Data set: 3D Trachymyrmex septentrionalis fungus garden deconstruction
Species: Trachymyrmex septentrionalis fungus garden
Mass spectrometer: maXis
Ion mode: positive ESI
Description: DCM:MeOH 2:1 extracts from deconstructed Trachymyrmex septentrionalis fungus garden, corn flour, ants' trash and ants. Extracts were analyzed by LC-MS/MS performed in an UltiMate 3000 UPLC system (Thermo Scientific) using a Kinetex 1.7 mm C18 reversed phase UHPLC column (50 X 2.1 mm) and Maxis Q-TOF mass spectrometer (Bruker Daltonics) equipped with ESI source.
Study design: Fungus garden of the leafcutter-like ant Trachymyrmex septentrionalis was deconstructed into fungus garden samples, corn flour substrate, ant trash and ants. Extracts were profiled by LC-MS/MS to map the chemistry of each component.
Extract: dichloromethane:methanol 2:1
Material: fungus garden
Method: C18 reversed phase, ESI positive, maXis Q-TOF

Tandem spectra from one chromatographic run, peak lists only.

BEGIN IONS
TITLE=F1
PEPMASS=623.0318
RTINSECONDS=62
287.9500 48
289.9418 62
290.9264 37
329.9598 45
331.9536 97
351.9612 74
353.9556 50
373.9642 42
393.9702 194
413.9781 139
415.9742 141
455.9864 173
457.9827 76
475.9943 209
477.9897 378
478.9879 45
540.0062 954
541.0098 106
558.0181 277
623.0327 999
END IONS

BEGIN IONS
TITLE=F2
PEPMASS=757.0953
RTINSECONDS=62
133.0539 35
136.0750 340
137.0796 58
140.0705 39
208.9824 35
214.1156 33
310.1414 37
337.0905 36
365.1067 31
370.1731 31
426.1945 30
477.9973 50
546.8661 39
622.0195 37
644.0137 999
645.0179 218
680.3273 31
687.1530 47
END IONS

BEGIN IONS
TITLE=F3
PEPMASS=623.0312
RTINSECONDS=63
269.9377 36
287.9468 45
289.9434 67
290.9281 45
329.9558 36
331.9539 113
351.9592 83
353.9554 49
373.9634 38
393.9701 241
395.9666 41
413.9767 164
415.9726 142
455.9872 197
457.9808 61
475.9932 239
477.9885 382
478.9879 49
540.0056 999
541.0063 113
558.0167 314
623.0324 899
END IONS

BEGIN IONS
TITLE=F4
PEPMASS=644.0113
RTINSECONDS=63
156.0778 83
171.1109 80
240.1150 61
270.9760 72
288.0924 87
351.9613 146
406.9628 71
420.8808 59
435.9748 62
498.9722 60
538.0211 70
540.0101 82
552.1444 62
562.0193 91
582.0443 64
602.0314 367
603.0194 66
617.9661 61
621.9895 67
637.9851 66
639.9645 71
644.0127 999
END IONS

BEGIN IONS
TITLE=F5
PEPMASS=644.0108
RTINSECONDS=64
186.0109 78
195.0682 79
220.9512 52
247.1018 58
284.9834 52
289.9662 59
295.1515 68
307.0326 68
312.9414 53
355.1972 64
363.0172 59
394.9544 53
406.6647 55
432.0202 60
477.9921 113
518.0120 102
540.0151 76
558.0223 86
582.0336 138
602.0274 619
603.0193 107
644.0159 999
END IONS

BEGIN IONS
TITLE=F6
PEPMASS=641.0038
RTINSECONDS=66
207.0519 59
253.0493 62
310.9582 64
353.0497 70
390.1534 55
409.1868 62
414.0022 54
442.0926 78
459.1839 66
538.0220 53
539.9882 64
601.9519 76
602.0236 999
603.0173 197
604.0177 71
622.0263 80
622.0649 62
640.9968 244
END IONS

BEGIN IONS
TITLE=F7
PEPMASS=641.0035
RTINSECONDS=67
125.9904 51
193.1557 43
261.1006 60
337.0741 47
393.9660 59
414.9515 48
433.8890 47
455.9787 44
466.1454 49
517.9965 60
519.0035 56
523.0261 50
538.9553 50
540.0189 106
562.0184 69
582.0205 62
601.9375 122
602.0260 999
603.0374 78
622.0209 45
623.0524 55
637.9548 55
END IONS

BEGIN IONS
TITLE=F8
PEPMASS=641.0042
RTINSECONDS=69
226.9940 39
320.3603 40
352.1080 51
356.9506 40
407.1676 61
412.0963 53
474.0735 41
482.0039 49
497.2073 47
498.9860 45
518.0127 50
559.1718 46
562.0129 83
582.0117 125
601.8386 41
601.9075 58
602.0282 999
603.0283 149
619.9670 45
638.0340 52
641.0007 161
END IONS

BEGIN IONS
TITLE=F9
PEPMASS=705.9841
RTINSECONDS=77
148.0699 50
148.9697 57
199.1779 55
217.0637 62
298.9480 54
329.1120 51
338.0009 64
393.9703 67
445.9206 52
467.0509 79
517.9876 57
582.0212 290
583.0106 68
588.2139 56
602.0230 726
602.9999 226
644.0063 999
645.0015 263
657.9801 66
666.9591 53
685.9765 110
705.9810 565
END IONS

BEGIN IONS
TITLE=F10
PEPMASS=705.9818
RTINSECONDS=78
171.1133 56
177.0493 66
231.0664 61
350.9496 54
359.0917 61
389.0204 75
466.1282 58
486.9727 59
538.0138 55
540.0114 68
582.0148 73
601.9584 68
602.0250 974
603.0264 68
621.9956 74
622.0313 105
643.8978 62
644.0157 999
645.0070 243
685.9750 110
690.3224 55
705.9761 967
END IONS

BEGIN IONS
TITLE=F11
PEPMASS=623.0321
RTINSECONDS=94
269.9378 37
289.9436 70
290.9264 46
331.9536 128
333.9498 44
351.9576 85
353.9538 40
373.9650 38
393.9702 234
395.9677 50
413.9763 147
415.9717 138
455.9876 205
457.9829 78
475.9939 234
477.9890 393
478.9852 41
540.0057 985
541.0077 124
558.0170 341
559.0198 42
623.0314 999
END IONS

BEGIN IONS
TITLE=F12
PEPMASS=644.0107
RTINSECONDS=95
103.0093 83
127.9926 58
129.1050 60
185.0962 53
201.1254 70
217.1127 55
252.9925 50
268.9261 63
295.0017 55
331.9534 78
455.9894 103
475.9941 56
488.1423 51
518.0063 134
519.9579 51
561.9955 99
582.0204 76
602.0215 999
603.0320 146
604.0204 127
622.0190 86
644.0120 926
END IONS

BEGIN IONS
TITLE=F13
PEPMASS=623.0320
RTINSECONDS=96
125.9933 38
287.9475 42
289.9419 59
290.9269 41
291.9382 34
331.9536 109
351.9594 92
353.9559 46
393.9690 206
395.9655 40
413.9770 154
415.9713 122
455.9868 196
457.9839 59
475.9936 227
477.9887 368
478.9851 47
540.0059 999
541.0092 111
558.0167 320
559.0171 44
623.0318 939
END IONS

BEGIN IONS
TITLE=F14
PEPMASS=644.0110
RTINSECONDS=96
201.0116 53
201.1240 55
292.9112 57
313.1346 52
359.0190 57
373.9468 66
383.9749 55
509.2303 57
517.5943 74
518.0145 75
521.9877 62
540.0062 82
542.0065 66
582.0297 84
583.7108 60
602.0262 963
603.0225 172
604.0268 67
617.9699 56
622.0234 57
641.0067 56
644.0076 999
END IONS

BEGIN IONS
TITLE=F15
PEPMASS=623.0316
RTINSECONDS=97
289.9435 68
291.9402 39
311.9477 37
329.9591 38
331.9536 116
333.9491 40
351.9620 76
353.9552 53
373.9648 50
393.9700 182
395.9676 44
413.9776 148
415.9727 144
455.9879 202
457.9832 71
475.9938 216
477.9893 377
478.9871 42
540.0057 999
541.0074 100
558.0163 343
623.0320 945
END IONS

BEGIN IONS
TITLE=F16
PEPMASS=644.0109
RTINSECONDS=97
125.9920 120
188.0203 72
254.9303 60
268.9848 74
274.1045 63
282.1080 53
330.9895 97
331.1598 53
331.9374 55
362.9547 56
372.0724 57
416.9464 56
419.0919 60
444.1965 56
537.9968 60
540.0034 101
582.0206 199
602.0247 711
603.0214 212
622.0354 125
637.9658 84
644.0147 999
END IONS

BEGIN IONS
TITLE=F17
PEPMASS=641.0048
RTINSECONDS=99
227.9620 30
228.0937 32
246.1022 37
331.2088 30
338.0441 36
367.1026 32
368.1642 36
371.9903 31
416.9650 33
455.9937 45
475.9854 53
518.0007 54
521.9990 41
540.0068 37
541.9960 34
582.0245 37
596.0366 34
602.0224 999
603.0243 95
604.0253 52
637.9857 31
END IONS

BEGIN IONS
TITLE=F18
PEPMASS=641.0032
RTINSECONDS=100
295.0005 32
300.0901 37
338.9714 35
355.0573 36
404.1913 34
518.0058 56
540.0115 88
542.0161 37
562.0137 47
582.0314 38
602.0223 999
603.0319 102
640.9985 139
END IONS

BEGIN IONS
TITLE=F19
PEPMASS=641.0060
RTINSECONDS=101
125.0547 32
228.1390 33
248.9646 32
265.0814 33
316.0888 33
366.1364 39
371.0901 33
455.9900 44
457.1279 32
539.9942 52
540.9970 37
582.0078 102
601.8018 38
602.0225 999
603.0321 88
604.0323 41
617.9828 30
621.9790 32
641.0067 149
END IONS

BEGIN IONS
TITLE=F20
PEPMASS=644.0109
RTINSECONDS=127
125.9933 73
185.0531 98
259.0443 66
300.9861 74
348.0366 125
351.9617 68
384.0989 61
455.9896 127
503.0161 61
518.0085 145
520.0077 68
520.9927 61
540.0236 86
542.0067 71
562.0061 141
582.0139 112
602.0184 999
603.0190 150
604.0090 80
637.9706 103
641.5098 69
644.0167 952
END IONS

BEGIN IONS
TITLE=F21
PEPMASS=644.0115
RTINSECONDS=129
195.0895 62
248.9115 63
336.9848 58
350.0094 61
361.9655 61
396.9623 58
464.9635 53
475.9892 59
501.9926 66
504.2907 52
540.0027 73
540.9772 63
541.0243 63
582.0106 114
593.1870 57
599.9972 52
602.0236 861
603.0305 177
619.9637 71
638.9975 72
641.0052 68
644.0151 999
END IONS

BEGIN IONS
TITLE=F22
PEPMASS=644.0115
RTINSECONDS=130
110.0734 80
148.0745 57
226.0475 50
283.9354 50
323.1057 72
352.8759 58
358.0663 52
360.1772 68
393.1331 61
405.0688 56
455.9857 118
501.9925 71
518.0093 78
540.0147 69
555.9398 67
582.0080 65
600.9836 50
602.0272 830
603.0181 174
604.0156 50
637.9700 102
644.0137 999
END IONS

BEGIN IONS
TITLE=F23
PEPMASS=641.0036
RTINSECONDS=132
217.0799 59
244.1402 56
250.0927 73
293.2067 64
318.1403 57
323.0341 55
440.1319 70
455.9871 102
507.1653 61
518.0012 78
518.9459 56
521.9812 63
530.0636 61
538.0142 87
539.9773 116
562.0063 70
582.0022 96
582.0369 116
602.0233 999
603.0233 141
606.2482 55
623.0223 69
END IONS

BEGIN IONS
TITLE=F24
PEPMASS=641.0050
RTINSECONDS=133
100.0788 39
172.0801 53
214.9922 42
217.0529 37
228.1382 39
234.1004 35
241.1083 42
312.9344 45
350.1724 46
510.1942 39
518.9813 37
538.0116 37
540.0105 85
562.0101 40
567.2697 44
582.0139 60
584.0221 35
597.1999 45
602.0220 999
603.0211 92
639.3173 51
640.9968 179
END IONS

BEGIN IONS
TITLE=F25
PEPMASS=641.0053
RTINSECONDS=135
247.9426 66
261.1266 55
272.1606 56
317.9879 48
332.1290 62
377.0442 54
474.0811 54
490.0048 61
517.1515 53
517.9871 72
525.3090 53
539.9973 90
582.0256 101
601.8839 64
602.0234 999
602.8882 49
603.0261 134
611.1198 56
620.1596 49
622.0040 53
637.9766 54
641.0035 114
END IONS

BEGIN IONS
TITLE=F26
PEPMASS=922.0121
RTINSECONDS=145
146.0726 32
226.0208 59
301.0737 999
302.0769 170
303.0716 112
305.1445 32
319.0781 44
430.1741 32
520.2314 37
623.0405 44
627.3181 33
644.0247 36
889.0684 32
922.0129 846
END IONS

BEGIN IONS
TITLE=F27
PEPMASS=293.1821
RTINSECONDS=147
102.0918 156
110.0736 71
119.0544 64
120.0826 85
121.0834 76
129.1042 130
130.0670 62
143.0954 148
144.0683 94
145.0494 314
146.0548 113
152.0788 70
169.0979 164
200.0639 105
202.1077 999
203.1184 68
204.1606 64
211.1572 67
227.1412 126
245.1480 73
246.1230 237
291.1520 131
END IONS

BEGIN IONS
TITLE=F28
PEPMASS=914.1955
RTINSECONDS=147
291.1604 108
292.1615 40
293.1726 999
294.1757 195
295.1847 59
644.0089 163
645.0150 39
END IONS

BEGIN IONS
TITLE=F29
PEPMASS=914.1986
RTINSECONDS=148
291.1558 126
293.1714 999
294.1746 194
295.1817 43
644.0109 310
645.0106 45
END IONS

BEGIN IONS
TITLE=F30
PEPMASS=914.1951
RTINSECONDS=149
291.1595 55
293.1719 999
294.1760 122
295.1752 37
644.0126 225
645.0093 40
END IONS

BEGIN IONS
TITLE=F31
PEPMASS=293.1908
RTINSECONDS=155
102.0934 439
123.1175 244
145.0508 272
146.0550 30
193.1403 43
202.1082 999
203.1089 85
228.1242 70
END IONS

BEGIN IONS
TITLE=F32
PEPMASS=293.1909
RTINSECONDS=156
102.0929 294
123.1172 232
145.0502 225
193.1392 31
202.1075 999
203.1087 149
228.1243 56
END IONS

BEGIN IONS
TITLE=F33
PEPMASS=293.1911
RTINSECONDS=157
95.0884 35
102.0936 396
123.1180 248
124.1210 30
145.0504 155
202.1083 999
203.1118 129
223.0445 42
228.1279 41
END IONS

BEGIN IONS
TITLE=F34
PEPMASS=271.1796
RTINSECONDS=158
95.0887 62
101.0267 145
102.0911 70
116.0746 58
123.1175 220
129.1008 67
136.0792 68
140.0334 100
140.1415 53
145.0515 231
151.0852 59
154.0884 81
157.1055 69
171.1244 62
202.1062 999
203.1128 123
207.1543 68
211.1463 53
225.1637 118
228.1231 54
258.1711 289
259.1793 72
END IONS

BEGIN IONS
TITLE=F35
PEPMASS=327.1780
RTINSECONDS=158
110.0738 65
116.1073 78
120.0769 57
129.1044 43
136.0758 90
169.1338 52
172.0085 57
173.0708 47
180.0567 51
185.0906 46
191.0830 134
198.0632 47
239.1322 41
251.1099 50
262.1033 42
297.1663 197
298.1681 125
299.1803 41
309.1732 81
325.1363 45
325.1678 155
327.1754 999
END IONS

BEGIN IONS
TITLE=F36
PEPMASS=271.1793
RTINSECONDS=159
113.1001 78
116.0735 49
123.1193 195
140.0342 88
140.1452 133
145.0520 196
146.0547 56
147.1093 44
171.1303 100
173.1276 46
180.1017 46
186.1034 60
187.1466 76
197.1335 47
202.1085 999
203.1115 155
211.1419 63
225.1606 75
246.1576 53
253.1838 45
258.1685 349
259.1751 54
END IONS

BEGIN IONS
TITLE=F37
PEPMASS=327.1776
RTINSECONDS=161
110.0721 81
116.1079 98
117.0950 56
126.0055 58
129.1039 76
136.0757 115
152.0358 49
153.0565 50
155.0676 74
163.0785 54
185.1629 49
195.0959 60
211.0958 82
228.1235 62
261.1372 71
271.1592 56
297.1648 279
298.1736 65
309.1618 60
311.1783 155
325.1618 266
327.1783 999
END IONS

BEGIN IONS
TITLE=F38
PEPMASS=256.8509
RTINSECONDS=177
102.0930 638
116.1110 70
123.1169 281
126.0538 46
128.1064 95
145.0496 248
162.0813 75
167.1425 46
174.0599 40
202.1082 999
203.1100 128
204.0762 56
204.1122 54
214.0797 43
214.1201 89
217.0749 65
227.1440 54
228.1198 81
239.1113 52
240.0431 108
245.1516 90
252.9557 42
END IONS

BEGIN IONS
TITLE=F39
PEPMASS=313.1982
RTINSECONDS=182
102.0918 16
103.0541 48
114.0554 23
119.0497 17
120.0826 477
121.0862 47
129.0993 21
131.0516 20
165.0186 49
166.0895 29
176.0765 18
213.0927 15
220.0838 21
253.1424 18
260.0625 35
264.0700 23
266.0834 72
267.0862 19
295.1918 50
296.1959 25
311.1854 59
313.1983 999
END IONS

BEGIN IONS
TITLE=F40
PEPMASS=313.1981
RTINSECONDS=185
110.0708 19
120.0825 207
136.0733 22
143.0708 22
145.0458 23
146.0644 20
166.0228 25
176.1171 24
202.1042 24
260.0641 32
295.1913 54
311.1363 21
311.1834 599
313.1964 999
END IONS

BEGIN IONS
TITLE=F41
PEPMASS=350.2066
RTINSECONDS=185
102.0938 55
120.0853 33
123.1176 205
140.1449 46
143.0947 80
145.0512 213
157.1340 65
159.0669 82
162.0764 38
184.1326 31
190.0544 31
202.1078 999
203.1098 126
216.1239 352
217.1274 49
227.1416 79
228.1217 47
245.1499 73
250.1508 56
284.1844 54
324.2166 71
END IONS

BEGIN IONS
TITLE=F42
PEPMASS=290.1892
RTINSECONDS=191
102.0927 276
109.1054 48
123.1185 205
124.1211 72
126.0562 40
127.0334 30
128.1073 49
145.0500 274
188.0879 34
202.1093 999
203.1106 117
212.0672 37
227.1352 37
228.0637 32
228.1237 51
245.1494 44
256.0595 57
END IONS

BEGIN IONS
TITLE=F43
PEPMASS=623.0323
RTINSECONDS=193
289.9448 63
290.9274 37
331.9546 99
351.9618 88
353.9547 38
373.9642 36
393.9707 196
413.9756 155
415.9743 143
455.9872 184
457.9808 57
475.9931 199
477.9899 378
478.9915 41
540.0067 948
541.0100 121
558.0165 322
623.0324 999
END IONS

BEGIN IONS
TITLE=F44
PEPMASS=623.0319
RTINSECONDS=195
269.9362 43
287.9489 40
289.9431 63
290.9270 37
331.9540 116
351.9597 88
353.9572 50
373.9657 38
393.9702 225
395.9648 50
413.9770 122
415.9723 135
455.9857 194
457.9864 54
475.9937 218
477.9891 381
478.9863 46
540.0059 999
541.0088 99
558.0186 314
623.0316 994
END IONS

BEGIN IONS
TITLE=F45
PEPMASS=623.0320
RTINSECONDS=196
269.9369 39
287.9469 38
289.9449 65
290.9279 38
331.9531 98
351.9592 71
353.9547 48
373.9614 41
393.9699 227
395.9639 45
413.9763 141
415.9726 126
455.9865 207
457.9814 52
475.9932 220
477.9889 398
478.9901 43
540.0055 999
541.0090 114
558.0163 327
559.0208 42
623.0318 987
END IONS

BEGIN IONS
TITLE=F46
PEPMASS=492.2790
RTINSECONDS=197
114.0571 226
116.0747 147
141.1044 145
159.0999 84
173.1304 780
174.1339 122
186.1250 173
201.1254 258
202.1022 84
228.0971 999
229.1013 144
234.1096 113
249.1635 89
265.1520 105
275.1157 129
299.1711 136
324.1740 97
327.1756 123
341.1960 97
437.2587 83
473.2713 114
492.2860 85
END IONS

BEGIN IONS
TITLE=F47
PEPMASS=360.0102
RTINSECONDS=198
99.0431 160
100.0490 85
102.0961 108
120.0809 102
123.1203 197
140.1485 86
145.0509 195
159.0680 286
178.0498 113
184.0973 133
197.1228 92
199.1811 292
200.1824 103
202.1072 407
203.1151 89
216.1239 999
217.1286 287
245.1471 89
323.1818 111
333.2485 97
340.1726 105
341.1981 113
END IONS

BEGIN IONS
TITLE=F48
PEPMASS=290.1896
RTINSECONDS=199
101.0225 37
102.0937 142
120.0791 37
123.1195 120
128.1088 33
145.0528 188
162.0813 55
185.1098 36
200.0944 31
202.1077 999
203.1084 88
227.1362 40
228.1215 63
243.0880 66
245.1479 44
246.1441 42
284.1855 35
END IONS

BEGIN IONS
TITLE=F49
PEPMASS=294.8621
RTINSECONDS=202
102.0916 234
120.0846 76
123.1183 309
124.1226 65
143.1002 37
145.0515 263
156.1053 48
159.0656 214
162.0763 51
170.0589 61
202.1068 999
203.1123 124
216.1226 432
217.1267 94
227.1393 105
236.0597 64
240.1378 38
242.1428 41
245.1510 94
284.1885 53
293.1260 88
293.1723 124
END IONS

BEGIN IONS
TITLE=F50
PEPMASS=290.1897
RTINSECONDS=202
99.0460 90
102.0934 430
107.0609 53
123.1185 272
131.0495 41
133.1035 41
138.0930 168
145.0500 533
147.0854 59
147.1204 42
154.1283 53
165.1236 48
187.1103 42
193.1561 53
199.1585 48
202.1068 999
203.1124 262
217.1624 64
228.1219 62
236.0484 54
245.1493 41
284.1876 145
END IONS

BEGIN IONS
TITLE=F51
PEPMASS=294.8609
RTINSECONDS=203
102.0940 245
120.0828 88
123.1175 239
145.0516 313
149.0625 44
159.0654 128
162.0789 53
180.1038 55
184.1294 60
193.1428 56
202.1086 999
203.1110 115
216.0937 45
216.1229 585
217.1265 49
227.1405 118
228.1207 97
236.0551 140
245.1534 151
284.1873 63
293.1266 128
293.1715 173
END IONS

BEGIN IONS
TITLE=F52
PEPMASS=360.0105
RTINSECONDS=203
99.0462 103
115.0398 97
121.0902 54
123.1184 222
132.0105 54
145.0483 168
146.1146 52
156.1012 57
159.0661 262
180.1371 80
187.1455 193
188.1494 57
202.1078 549
203.1117 123
216.1224 999
217.1274 191
228.1259 70
245.1492 54
266.1209 75
284.1274 135
324.2136 99
340.1928 190
END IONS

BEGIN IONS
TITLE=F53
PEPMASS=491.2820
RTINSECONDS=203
120.0770 68
130.0441 59
159.0860 105
173.1316 55
180.1026 82
187.1457 97
201.1287 112
202.1085 111
210.1131 64
211.0988 57
216.1274 60
217.1040 74
251.0783 68
275.1096 999
276.1154 116
284.1621 57
305.1684 55
433.2760 68
455.2582 96
473.2715 337
474.2743 118
491.2791 912
END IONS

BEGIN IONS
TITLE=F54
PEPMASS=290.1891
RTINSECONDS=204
99.0438 57
102.0947 220
103.0977 53
110.0749 52
119.0354 47
123.1194 202
124.1237 79
125.0393 51
127.0367 64
145.0520 256
159.0838 67
162.0805 47
170.1144 51
175.1157 61
186.0740 49
193.1261 47
202.1080 999
203.1129 111
227.1459 80
228.1249 84
245.1463 59
284.1826 73
END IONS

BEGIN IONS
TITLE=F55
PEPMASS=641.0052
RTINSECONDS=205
120.0773 88
161.0948 89
187.1540 89
216.1260 89
229.1294 101
263.1314 134
277.1721 166
285.1659 108
301.0858 98
319.2249 91
342.1758 81
368.2141 115
455.9919 136
457.9776 91
463.2197 91
499.2576 79
514.3345 93
540.0001 89
602.0245 999
603.0233 297
611.2658 115
622.0425 106
END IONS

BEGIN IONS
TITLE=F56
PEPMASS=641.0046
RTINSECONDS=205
134.9644 64
177.0850 65
187.1478 80
200.1413 66
211.1443 70
221.1239 121
222.1656 65
245.0884 66
257.1613 76
277.1827 65
295.1866 66
311.1820 105
331.1338 87
334.1001 68
367.2207 79
407.2410 68
476.7086 72
520.0044 87
602.0222 999
603.0338 110
637.9545 123
638.3289 104
END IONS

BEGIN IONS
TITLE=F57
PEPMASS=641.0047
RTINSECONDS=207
112.0862 63
120.0813 64
197.1266 76
226.1149 74
243.0840 61
245.0888 66
295.1898 62
309.1389 82
311.1881 80
313.1962 68
338.6876 59
352.2265 148
355.2217 65
373.9706 66
446.1008 62
477.9888 86
540.0048 83
602.0246 999
603.0215 246
622.0372 60
639.3757 62
641.0106 103
END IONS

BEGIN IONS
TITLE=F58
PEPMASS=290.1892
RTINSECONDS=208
102.0929 71
108.0870 50
109.0642 59
120.0846 101
121.0826 50
121.1007 160
122.1133 50
123.1182 174
127.1125 60
133.1044 101
145.0473 145
156.1183 50
186.0555 54
193.1374 67
197.1082 70
202.1074 999
203.1092 77
205.1558 51
215.0259 51
223.1674 85
235.1708 52
256.9396 52
END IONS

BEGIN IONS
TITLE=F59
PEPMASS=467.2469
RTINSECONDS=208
120.0785 101
124.0350 78
129.1014 133
132.0835 86
143.0479 120
159.0916 132
163.0847 79
169.0777 83
187.0895 163
209.0916 86
223.1057 117
229.1282 84
239.1420 112
243.1228 75
274.1202 165
336.1821 120
358.2868 80
369.2422 82
419.2155 114
437.2299 175
449.2371 209
467.2469 999
END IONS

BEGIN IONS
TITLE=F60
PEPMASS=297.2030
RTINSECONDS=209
99.0482 94
102.0936 316
115.0389 51
123.1184 173
124.1231 63
145.0506 500
146.0548 93
159.0632 100
170.0604 60
193.1454 44
202.1068 999
203.1144 139
209.1336 46
216.1254 308
217.1295 65
227.1367 62
228.1220 133
245.1486 81
246.1508 52
277.1721 45
284.1910 77
295.1913 168
END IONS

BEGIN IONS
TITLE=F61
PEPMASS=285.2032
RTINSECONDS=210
99.0447 48
100.0495 27
101.0234 54
102.0917 112
123.1162 117
124.1273 26
126.0572 53
141.0745 25
143.0941 29
145.0507 480
156.1017 30
184.0976 39
184.1338 111
202.1073 577
203.1231 58
216.1062 316
227.1382 56
228.0709 34
228.1219 28
245.1567 25
246.1573 30
285.2033 999
END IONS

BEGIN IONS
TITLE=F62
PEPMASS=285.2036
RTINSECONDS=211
99.0472 39
102.0928 30
107.0883 39
123.1183 107
129.0313 30
144.0932 34
145.0506 243
149.0624 28
157.0938 27
163.1127 26
165.0171 31
183.1014 24
184.1333 203
202.1080 434
203.1139 26
216.1056 625
217.1089 43
227.1331 30
228.1184 41
268.0993 25
283.1508 43
285.2036 999
END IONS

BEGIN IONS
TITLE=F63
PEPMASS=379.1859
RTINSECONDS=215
120.0794 30
166.0523 153
178.0515 470
179.0547 74
192.0661 37
202.1086 48
220.0966 699
221.1004 119
234.1122 999
235.1144 116
END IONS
